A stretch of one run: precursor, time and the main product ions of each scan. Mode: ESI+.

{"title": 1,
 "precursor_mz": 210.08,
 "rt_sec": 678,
 "peak_list": {"198.206": 228, "169.005": 26, "128.101": 96, "127.026": 1000, "100.062": 24}}

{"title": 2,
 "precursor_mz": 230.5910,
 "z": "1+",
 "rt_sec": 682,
 "peak_list": {"212.888": 1000, "212.140": 149, "210.232": 165, "202.178": 250, "188.821": 401, "170.967": 229, "151.906": 284, "148.030": 156, "137.009": 248, "71.077": 156}}

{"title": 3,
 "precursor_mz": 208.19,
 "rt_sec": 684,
 "peak_list": {"191.071": 109, "185.007": 392, "171.824": 77, "166.906": 1000, "166.137": 70, "163.016": 405, "162.033": 141, "149.018": 122, "136.927": 63, "107.141": 76}}

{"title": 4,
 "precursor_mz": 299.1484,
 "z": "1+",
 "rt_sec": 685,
 "peak_list": {"280.981": 105, "213.115": 40, "173.017": 41, "164.994": 1000, "146.983": 85, "135.006": 302, "129.057": 99, "118.987": 43, "106.922": 44}}

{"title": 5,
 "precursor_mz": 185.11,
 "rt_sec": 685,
 "peak_list": {"166.970": 508, "158.157": 24, "157.049": 223, "153.049": 44, "149.183": 63, "143.887": 1000, "143.107": 38, "141.004": 217, "139.121": 63, "122.860": 62}}

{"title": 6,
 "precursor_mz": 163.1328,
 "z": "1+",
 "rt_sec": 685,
 "peak_list": {"145.973": 67, "107.896": 1000, "106.954": 837, "101.955": 134, "89.930": 307, "88.901": 266}}

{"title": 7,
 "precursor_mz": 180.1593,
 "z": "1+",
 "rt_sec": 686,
 "peak_list": {"164.076": 512, "162.998": 1000, "148.960": 383, "144.840": 25, "139.889": 400, "139.020": 23}}

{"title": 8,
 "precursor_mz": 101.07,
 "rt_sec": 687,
 "peak_list": {"89.079": 86, "83.006": 153, "79.998": 127, "73.091": 142, "58.956": 1000, "56.937": 188}}

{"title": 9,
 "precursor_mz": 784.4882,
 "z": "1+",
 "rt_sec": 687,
 "peak_list": {"768.393": 1000, "767.840": 655, "749.988": 85, "708.572": 144, "705.795": 91, "680.168": 315, "679.226": 83, "573.423": 87, "505.087": 135, "398.143": 119}}

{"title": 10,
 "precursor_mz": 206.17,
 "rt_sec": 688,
 "peak_list": {"197.086": 489, "190.189": 528, "189.016": 654, "185.207": 554, "177.903": 884, "170.142": 357, "163.137": 1000, "160.952": 351, "149.880": 349, "115.114": 249}}

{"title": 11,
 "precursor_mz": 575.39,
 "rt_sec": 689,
 "peak_list": {"540.044": 65, "538.963": 55, "531.205": 97, "495.808": 256, "477.211": 74, "461.167": 215, "428.935": 144, "417.230": 112, "413.392": 180, "185.073": 1000}}

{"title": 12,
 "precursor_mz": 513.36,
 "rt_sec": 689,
 "peak_list": {"495.321": 1000, "477.445": 154, "435.469": 33, "368.406": 64, "355.282": 69, "337.253": 116, "269.258": 127, "247.117": 22, "245.247": 24, "210.187": 40}}

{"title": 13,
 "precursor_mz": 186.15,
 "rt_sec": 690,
 "peak_list": {"169.007": 878, "168.149": 332, "159.051": 93, "144.874": 1000, "141.961": 48, "141.021": 728, "130.040": 777, "122.916": 88, "104.015": 61, "95.088": 603}}

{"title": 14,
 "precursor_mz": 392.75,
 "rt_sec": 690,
 "peak_list": {"384.159": 759, "357.099": 53, "280.004": 381, "279.020": 268, "261.845": 120, "261.242": 63, "167.902": 43, "166.880": 282, "149.879": 496, "148.892": 1000}}

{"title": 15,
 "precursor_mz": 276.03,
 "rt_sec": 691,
 "peak_list": {"267.089": 87, "263.828": 31, "259.078": 78, "258.180": 120, "234.815": 1000, "234.292": 62, "215.107": 66, "212.196": 207, "204.213": 35, "196.990": 48}}

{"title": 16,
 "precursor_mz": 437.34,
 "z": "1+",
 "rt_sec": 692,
 "peak_list": {"428.810": 26, "419.278": 189, "401.032": 63, "392.018": 1000, "391.001": 143, "327.058": 107, "309.147": 24, "279.072": 25, "231.172": 27, "150.003": 28}}

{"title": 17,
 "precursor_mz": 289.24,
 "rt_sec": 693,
 "peak_list": {"271.112": 1000, "261.008": 103, "254.096": 116, "247.773": 847, "243.138": 127, "232.905": 86, "226.269": 179, "220.800": 327, "211.074": 201, "144.949": 83}}

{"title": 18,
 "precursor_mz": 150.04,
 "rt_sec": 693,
 "peak_list": {"137.852": 271, "132.906": 41, "132.013": 144, "116.120": 77, "108.960": 43, "108.087": 53, "106.956": 51, "105.925": 1000, "104.981": 62}}

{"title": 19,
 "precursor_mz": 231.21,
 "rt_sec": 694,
 "peak_list": {"222.164": 412, "213.775": 264, "213.130": 1000, "209.992": 369, "190.041": 155, "189.143": 349, "184.879": 930, "171.062": 291, "125.105": 403, "89.061": 168}}

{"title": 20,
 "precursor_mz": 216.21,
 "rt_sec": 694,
 "peak_list": {"212.870": 41, "199.181": 175, "197.919": 1000, "184.068": 49, "180.050": 107, "174.971": 364, "171.198": 225, "170.046": 52, "157.046": 74, "156.030": 35}}

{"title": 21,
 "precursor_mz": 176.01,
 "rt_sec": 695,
 "peak_list": {"163.889": 1000, "158.056": 597, "157.129": 178, "154.927": 985, "144.035": 193, "134.824": 673, "132.956": 230, "129.870": 314, "120.042": 157, "105.022": 178}}

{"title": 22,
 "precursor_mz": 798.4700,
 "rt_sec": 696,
 "peak_list": {"789.043": 148, "781.106": 1000, "779.117": 83, "762.847": 104, "724.235": 102, "642.343": 80, "455.283": 64, "441.155": 95, "415.331": 103, "371.448": 102}}

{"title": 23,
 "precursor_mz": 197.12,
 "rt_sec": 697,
 "peak_list": {"179.009": 1000, "161.010": 104, "137.050": 26, "135.008": 517, "106.948": 29}}

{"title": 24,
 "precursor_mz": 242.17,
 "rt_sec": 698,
 "peak_list": {"225.113": 291, "224.089": 1000, "221.180": 64, "214.226": 94, "213.271": 91, "207.013": 92, "206.163": 99, "200.906": 289, "197.048": 453, "160.053": 99}}

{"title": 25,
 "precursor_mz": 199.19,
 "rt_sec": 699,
 "peak_list": {"182.222": 95, "180.982": 286, "157.868": 1000, "156.971": 56, "129.068": 43, "124.982": 43, "111.021": 77, "98.005": 71, "96.979": 69, "82.922": 65}}

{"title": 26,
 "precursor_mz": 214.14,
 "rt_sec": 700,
 "peak_list": {"197.065": 1000, "196.038": 482, "193.067": 115, "191.053": 24, "182.090": 25, "172.867": 457, "171.186": 47, "167.995": 131, "158.000": 94, "141.068": 40}}

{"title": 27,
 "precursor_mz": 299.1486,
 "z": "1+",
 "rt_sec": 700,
 "peak_list": {"283.331": 94, "282.810": 88, "282.284": 261, "281.695": 135, "259.060": 487, "255.094": 102, "166.095": 1000, "165.051": 971, "147.885": 184, "135.053": 190}}

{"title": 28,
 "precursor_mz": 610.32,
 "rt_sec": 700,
 "peak_list": {"601.319": 519, "591.993": 173, "588.396": 270, "575.547": 98, "563.878": 114, "553.128": 592, "540.997": 122, "537.357": 529, "469.070": 190, "355.290": 1000}}

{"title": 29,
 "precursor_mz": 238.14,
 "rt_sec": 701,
 "peak_list": {"221.125": 992, "219.909": 818, "208.218": 153, "197.161": 188, "193.055": 1000, "189.145": 221, "182.044": 166, "127.917": 222, "124.948": 146, "88.057": 324}}

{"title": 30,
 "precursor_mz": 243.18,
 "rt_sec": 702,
 "peak_list": {"226.150": 25, "225.039": 214, "201.936": 24, "201.131": 22, "198.812": 32, "198.154": 1000, "196.809": 32, "169.041": 29, "125.078": 24}}

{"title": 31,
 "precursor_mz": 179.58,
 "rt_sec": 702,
 "peak_list": {"162.000": 111, "161.050": 264, "158.968": 1000, "151.085": 30, "138.908": 29, "134.853": 57, "132.980": 104, "121.101": 47, "106.936": 55, "94.870": 29}}

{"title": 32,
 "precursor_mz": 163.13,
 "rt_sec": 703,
 "peak_list": {"144.853": 45, "121.860": 108, "121.026": 35, "106.960": 1000, "100.968": 84, "90.957": 27, "88.909": 260, "72.983": 22}}

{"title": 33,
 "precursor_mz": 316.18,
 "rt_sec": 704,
 "peak_list": {"299.115": 1000, "298.096": 214, "280.951": 241, "273.031": 77, "271.017": 295, "258.971": 231, "253.087": 59, "241.944": 215, "231.814": 182, "149.152": 130}}

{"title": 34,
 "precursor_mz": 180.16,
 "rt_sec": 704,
 "peak_list": {"168.011": 1000, "163.193": 655, "162.144": 500, "144.041": 58, "138.885": 93, "137.831": 50, "123.992": 64, "115.911": 75, "96.975": 135, "89.926": 188}}

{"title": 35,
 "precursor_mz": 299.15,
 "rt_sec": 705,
 "peak_list": {"281.195": 329, "263.171": 113, "258.071": 97, "256.899": 82, "173.224": 70, "164.931": 1000, "147.057": 212, "134.995": 336, "129.008": 99, "119.065": 70}}

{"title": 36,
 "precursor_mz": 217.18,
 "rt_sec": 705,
 "peak_list": {"208.064": 276, "204.155": 230, "198.987": 1000, "175.935": 708, "175.039": 384, "173.083": 262, "170.996": 491, "156.877": 255, "154.950": 291, "145.011": 411}}

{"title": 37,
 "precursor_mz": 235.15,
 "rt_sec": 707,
 "peak_list": {"217.957": 164, "216.865": 123, "207.153": 65, "193.862": 672, "192.895": 78, "189.118": 99, "179.042": 1000, "123.029": 50, "100.904": 291, "72.976": 67}}

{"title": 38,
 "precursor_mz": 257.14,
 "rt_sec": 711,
 "peak_list": {"239.076": 556, "237.185": 108, "234.045": 256, "227.964": 146, "216.031": 1000, "211.187": 204, "197.208": 382, "175.143": 134, "158.912": 108, "157.080": 117}}

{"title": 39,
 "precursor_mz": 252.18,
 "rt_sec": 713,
 "peak_list": {"240.166": 64, "235.054": 1000, "233.970": 238, "216.209": 121, "210.906": 228, "210.148": 58, "209.122": 47, "207.146": 162, "193.102": 124, "174.035": 113}}

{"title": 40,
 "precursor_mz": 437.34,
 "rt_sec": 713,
 "peak_list": {"428.764": 254, "428.098": 1000, "419.464": 80, "406.410": 53, "392.012": 768, "391.152": 175, "384.453": 136, "243.230": 111, "198.964": 110, "177.146": 85}}

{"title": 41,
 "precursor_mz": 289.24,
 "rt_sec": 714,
 "peak_list": {"271.856": 192, "271.004": 1000, "253.130": 134, "247.966": 638, "230.992": 137, "228.949": 150, "217.005": 324, "209.145": 160, "156.158": 113, "145.176": 102}}

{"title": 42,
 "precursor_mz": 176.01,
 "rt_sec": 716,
 "peak_list": {"158.066": 583, "157.204": 792, "134.967": 1000, "133.945": 459, "129.887": 479, "120.036": 175, "72.009": 176, "59.040": 150, "57.889": 931, "55.918": 171}}

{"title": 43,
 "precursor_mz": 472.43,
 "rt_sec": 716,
 "peak_list": {"463.154": 463, "436.738": 311, "430.971": 410, "427.038": 1000, "392.199": 331, "374.177": 477, "327.382": 308, "321.137": 412, "256.137": 355, "245.269": 484}}

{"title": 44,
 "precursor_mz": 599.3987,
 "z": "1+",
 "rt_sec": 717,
 "peak_list": {"582.565": 30, "581.326": 1000, "563.428": 148, "541.203": 22, "471.410": 29, "453.346": 78, "355.005": 172, "337.184": 95, "245.205": 35, "210.088": 34}}

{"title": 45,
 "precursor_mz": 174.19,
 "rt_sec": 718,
 "peak_list": {"157.056": 309, "156.094": 1000, "132.861": 263, "132.016": 325, "128.900": 26, "117.978": 27, "72.048": 132, "70.955": 49, "62.029": 194, "57.020": 72}}

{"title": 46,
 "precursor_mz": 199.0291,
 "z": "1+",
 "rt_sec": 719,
 "peak_list": {"157.988": 1000, "121.022": 359, "111.007": 350, "106.954": 372, "96.952": 703, "94.933": 374, "92.899": 347, "82.977": 804, "80.962": 402, "68.978": 474}}

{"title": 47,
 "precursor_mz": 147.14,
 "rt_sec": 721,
 "peak_list": {"141.941": 222, "138.036": 994, "129.029": 295, "119.033": 467, "110.990": 172, "105.053": 1000, "90.875": 60, "76.876": 62, "72.999": 238}}

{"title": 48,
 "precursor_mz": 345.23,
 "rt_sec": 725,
 "peak_list": {"330.123": 33, "328.200": 50, "326.970": 350, "309.088": 153, "304.034": 42, "298.885": 73, "291.179": 1000, "287.196": 110, "273.150": 106, "223.104": 47}}

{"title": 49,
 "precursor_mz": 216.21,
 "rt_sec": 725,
 "peak_list": {"204.047": 46, "198.798": 107, "197.910": 1000, "194.957": 80, "188.026": 67, "184.085": 45, "174.830": 326, "171.130": 175, "101.904": 29, "96.974": 59}}

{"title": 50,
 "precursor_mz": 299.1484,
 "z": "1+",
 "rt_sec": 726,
 "peak_list": {"281.096": 168, "262.918": 28, "253.126": 28, "172.984": 38, "164.989": 1000, "146.955": 162, "134.968": 343, "128.950": 86, "107.015": 21}}

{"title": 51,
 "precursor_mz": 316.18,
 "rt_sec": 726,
 "peak_list": {"307.141": 917, "299.276": 440, "298.075": 1000, "278.065": 355, "275.034": 792, "271.062": 458, "270.176": 383, "253.178": 390, "242.185": 437, "133.832": 388}}

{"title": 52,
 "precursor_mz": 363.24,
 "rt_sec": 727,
 "peak_list": {"345.120": 1000, "344.364": 61, "340.878": 45, "327.227": 293, "325.996": 38, "321.962": 82, "309.090": 83, "291.073": 349, "261.146": 37, "199.164": 38}}

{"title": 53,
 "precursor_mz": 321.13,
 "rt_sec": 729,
 "peak_list": {"279.893": 413, "275.019": 540, "267.056": 510, "265.187": 279, "261.085": 729, "237.179": 522, "208.925": 247, "187.147": 416, "155.981": 1000, "149.082": 242}}

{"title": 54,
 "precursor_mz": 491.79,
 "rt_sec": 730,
 "peak_list": {"483.886": 31, "483.219": 1000, "482.585": 127, "473.007": 23, "469.308": 68, "461.097": 21, "439.263": 39, "298.266": 27, "276.146": 20, "231.963": 51}}

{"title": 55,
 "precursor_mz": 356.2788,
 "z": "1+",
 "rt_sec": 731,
 "peak_list": {"338.149": 36, "320.758": 23, "300.193": 20, "185.097": 213, "154.043": 279, "123.075": 1000}}

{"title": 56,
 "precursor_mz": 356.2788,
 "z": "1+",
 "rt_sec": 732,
 "peak_list": {"340.241": 53, "339.378": 39, "338.841": 47, "315.854": 43, "284.338": 43, "185.066": 231, "171.185": 40, "154.008": 246, "124.098": 207, "123.040": 1000}}

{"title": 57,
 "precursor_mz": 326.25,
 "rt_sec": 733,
 "peak_list": {"309.169": 1000, "308.214": 346, "294.085": 97, "285.072": 94, "284.091": 52, "279.926": 53, "270.178": 567, "269.205": 306, "268.282": 54, "228.158": 105}}

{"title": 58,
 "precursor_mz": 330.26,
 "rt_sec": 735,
 "peak_list": {"330.257": 27, "312.094": 689, "294.204": 1000, "289.017": 23, "282.186": 124, "276.154": 494, "273.163": 25, "264.143": 349, "152.086": 24}}

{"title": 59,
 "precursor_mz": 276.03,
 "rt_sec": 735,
 "peak_list": {"267.781": 88, "259.066": 262, "257.898": 95, "257.079": 86, "234.816": 1000, "231.266": 119, "230.037": 80, "157.129": 74, "116.077": 308, "97.921": 145}}

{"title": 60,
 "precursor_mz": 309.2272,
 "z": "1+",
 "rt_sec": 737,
 "peak_list": {"291.875": 118, "291.090": 324, "290.252": 176, "267.778": 34, "251.140": 197, "233.071": 231, "193.135": 275, "174.961": 1000, "116.922": 701, "114.949": 107}}

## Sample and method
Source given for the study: sea water
Mass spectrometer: TSQ Vantage (Thermo Scientific)
Sample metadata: method: reverse phase LC, TSQ Vantage SRM, ESI; material: surface seawater; setting: coastal bay, surface water
Dataset: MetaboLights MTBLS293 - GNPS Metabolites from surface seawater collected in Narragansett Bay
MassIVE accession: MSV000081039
